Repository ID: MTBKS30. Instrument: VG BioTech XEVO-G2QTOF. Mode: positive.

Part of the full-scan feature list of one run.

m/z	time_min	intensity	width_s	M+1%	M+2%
382.076	0.96	8.1e1	5	-	-
381.081	0.98	9.4e2	5	-	-
383.087	1.00	8.9e1	4	-	-
143.125	1.06	6.3e1	4	-	-
142.122	1.12	6.6e2	9	-	-
111.079	1.16	1.3e2	5	-	-
142.108	1.19	5.8e1	3	-	-
128.107	1.27	2.1e2	3	-	-
70.065	1.29	3.2e2	3	-	-
111.079	1.47	7.4e1	6	-	-
93.071	1.58	1.0e2	3	-	-
143.124	1.58	9.4e1	1	-	-
124.111	1.58	2.6e1	2	-	-
111.078	1.61	1.5e2	3	-	-
93.067	1.67	8.0e1	1	-	-
93.072	1.68	6.1e1	2	-	-
143.131	1.70	1.1e2	1	-	-
111.079	1.71	4.5e2	3	-	-
93.067	1.72	1.3e2	2	-	-
112.082	1.72	5.4e1	3	-	-
142.122	1.74	3.2e3	4	13	-
111.083	1.75	3.0e2	2	-	-
121.064	1.82	5.6e3	4	8	-
103.054	1.82	7.5e2	4	11	-
91.054	1.82	5.2e2	3	-	-
77.039	1.82	2.7e2	4	-	-
93.070	1.82	8.6e2	4	-	-
77.036	1.84	1.3e2	6	-	-
152.075	2.03	1.2e2	5	-	-
119.049	2.03	5.7e2	4	-	-
151.075	2.07	1.5e3	4	-	-
91.054	2.07	6.1e2	4	-	-
136.053	2.07	9.9e1	4	-	-
145.029	2.18	1.0e2	5	-	-
163.037	2.20	1.7e2	4	-	-
135.045	2.20	6.1e1	6	-	-
117.035	2.21	7.2e1	5	-	-
135.041	2.22	5.7e1	8	-	-
103.056	2.27	6.5e1	2	-	-
165.055	2.33	4.8e2	4	-	-
79.056	2.33	6.2e1	4	-	-
96.962	2.33	4.6e1	5	-	-
94.040	2.33	3.8e1	4	-	-
197.080	2.34	3.2e2	4	-	-
109.064	2.35	2.0e2	4	-	-
91.053	2.35	1.0e2	3	-	-
81.067	2.35	3.8e1	4	-	-
660.173	2.44	9.6e2	4	-	-
585.146	2.44	4.2e1	5	-	-
145.060	2.44	4.1e2	4	-	-
160.040	2.54	9.8e2	2	-	-
206.045	2.54	6.7e2	2	-	-
132.043	2.54	1.1e2	4	-	-
188.032	2.55	3.6e2	3	22	-
161.041	2.56	1.2e2	1	-	-
105.030	2.56	7.7e1	2	-	-
135.044	2.68	6.4e2	5	-	-
117.033	2.68	5.5e2	5	-	-
163.038	2.69	2.4e3	5	10	-
145.027	2.69	1.0e3	3	-	-
89.039	2.69	4.7e2	3	-	-
145.029	2.70	6.3e2	5	-	-
107.049	2.71	1.2e2	5	-	-
91.053	2.82	8.2e1	4	-	-
136.084	2.84	4.4e2	4	-	-
629.176	2.92	5.6e1	3	-	-
773.217	2.92	2.1e3	3	23	8
611.161	2.92	2.5e2	3	-	-
303.050	2.93	3.0e3	3	22	-
465.103	2.93	2.6e3	3	-	-
775.237	2.93	1.6e2	3	-	-
467.111	2.93	1.3e2	3	-	-
628.164	2.95	1.8e2	3	-	-
129.055	2.95	8.8e1	2	-	-
612.165	2.95	7.3e1	3	-	-
451.125	3.03	1.2e2	2	-	-
595.163	3.04	5.1e2	3	25	-
85.028	3.04	1.5e2	4	-	-
129.049	3.04	7.5e1	3	-	-
287.055	3.04	4.8e3	3	19	-
449.107	3.04	4.4e3	4	29	3
757.217	3.04	2.4e3	3	40	-
611.169	3.04	6.6e2	3	-	-
612.160	3.05	2.7e2	3	-	-
287.054	3.15	5.6e3	3	18	-
757.219	3.15	3.1e3	5	33	-
611.163	3.15	1.3e3	2	-	-
450.111	3.15	1.1e3	3	-	-
596.181	3.15	1.6e2	2	-	-
129.054	3.17	2.4e2	3	-	-
145.027	3.20	1.5e3	2	-	-
177.054	3.21	1.2e3	2	-	-
89.038	3.22	3.0e2	2	-	-
117.032	3.22	5.4e2	4	-	-
149.097	3.46	2.4e2	6	-	-
95.085	3.46	4.7e2	3	-	-
161.131	3.46	1.8e2	2	-	-
207.138	3.47	4.0e2	3	-	-
123.080	3.47	2.3e2	6	-	-
135.116	3.47	6.4e1	3	-	-
105.069	3.48	1.1e2	4	-	-
626.301	3.55	9.2e2	2	-	-
235.179	3.60	1.4e3	6	-	-
86.096	3.60	8.6e2	5	-	-
303.050	3.89	1.6e4	5	19	-
611.162	3.89	2.8e3	5	-	-
465.102	3.89	2.4e3	5	21	-
85.028	3.89	4.8e2	4	-	-
129.054	3.89	3.6e2	5	-	-
147.064	3.89	2.6e2	4	-	-
71.048	3.89	1.8e2	4	-	-
145.049	3.89	1.3e2	4	-	-
613.162	3.93	1.5e2	4	-	-
147.067	3.94	1.4e2	6	-	-
303.018	3.96	9.5e1	3	-	-
287.055	4.10	3.3e3	3	-	-
129.059	4.12	5.1e1	5	-	-
127.040	4.18	7.4e1	5	-	-
287.055	4.18	1.5e4	5	18	3
449.109	4.18	2.1e3	3	17	-
595.169	4.18	2.0e3	6	30	-
71.048	4.22	7.0e1	8	-	-
592.297	4.49	2.6e2	2	-	-
607.277	4.58	4.1e3	4	-	-
439.198	4.58	7.9e2	4	-	-
281.152	4.58	6.6e2	5	-	-
420.180	4.58	3.0e2	6	-	-
215.144	4.58	1.8e2	3	-	-
251.140	4.58	1.0e2	5	-	-
213.123	4.59	7.7e1	5	-	-
149.091	4.60	1.3e2	9	-	-
433.235	4.60	1.1e2	3	-	-
159.074	4.60	9.4e1	6	-	-
264.143	4.60	8.1e1	5	-	-
590.278	4.61	1.1e4	6	34	14
608.287	4.61	8.2e3	4	38	13
283.169	4.61	2.4e3	4	-	-
572.267	4.61	2.2e3	8	-	-
265.158	4.61	2.2e3	5	-	-
404.187	4.61	2.2e3	5	-	-
422.198	4.61	1.9e3	3	-	-
171.080	4.61	1.6e3	4	-	-
173.095	4.61	1.1e3	4	-	-
125.096	4.61	4.7e2	4	-	-
415.225	4.61	4.7e2	3	-	-
123.079	4.61	4.3e2	6	-	-
149.099	4.61	2.6e2	4	-	-
223.112	4.61	2.5e2	4	-	-
161.095	4.61	1.8e2	3	-	-
197.099	4.61	1.1e2	5	-	-
211.105	4.61	1.1e2	3	-	-
162.099	4.61	5.9e1	4	-	-
169.086	4.63	1.8e3	8	-	-
172.083	4.63	3.9e2	4	-	-
261.129	4.63	2.6e2	3	-	-
125.057	4.63	2.2e2	3	-	-
199.113	4.63	1.8e2	4	-	-
109.063	4.63	1.2e2	3	-	-
122.021	4.63	8.2e1	7	-	-
151.074	4.63	7.8e1	8	-	-
263.137	4.64	3.7e2	7	-	-
266.158	4.64	2.6e2	4	-	-
175.112	4.64	1.1e2	6	-	-
387.202	4.64	5.7e1	4	-	-
225.131	4.66	8.2e1	5	-	-
191.142	4.74	1.4e3	3	-	-
439.194	4.74	3.6e2	2	-	-
137.095	4.74	3.2e2	3	-	-
121.099	4.74	7.6e1	3	-	-
147.114	4.79	7.2e1	6	-	-
194.161	4.86	2.9e2	4	-	-
133.102	4.86	1.9e2	7	-	-
137.095	4.86	1.8e2	4	-	-
95.085	4.86	1.1e2	4	-	-
127.036	4.86	9.3e1	8	-	-
211.169	4.88	3.5e3	4	18	-
135.116	4.88	1.3e3	4	-	-
459.222	4.88	1.2e3	4	-	-
175.147	4.88	9.7e2	3	-	-
119.085	4.88	5.0e2	4	-	-
107.084	4.88	8.7e1	6	-	-
151.109	4.88	4.8e1	7	-	-
109.100	4.89	6.6e2	4	-	-
402.164	4.98	8.4e1	2	-	-
263.142	4.98	6.8e1	8	-	-
624.285	5.00	3.2e3	3	41	10
438.194	5.00	3.1e3	3	-	-
606.273	5.00	2.3e3	3	29	-
169.086	5.00	1.2e3	3	15	-
331.135	5.00	2.0e2	3	-	-
594.315	5.11	1.3e2	3	-	-
590.279	5.23	2.2e3	3	-	-
450.236	5.34	1.2e2	5	-	-
467.247	5.36	4.8e2	8	-	-
503.265	5.37	1.5e3	8	-	-
565.207	5.37	2.3e2	8	-	-
505.274	5.37	1.8e2	6	-	-
585.224	5.37	1.4e2	7	-	-
397.139	5.37	1.3e2	4	-	-
1005.518	5.37	1.1e2	5	-	-
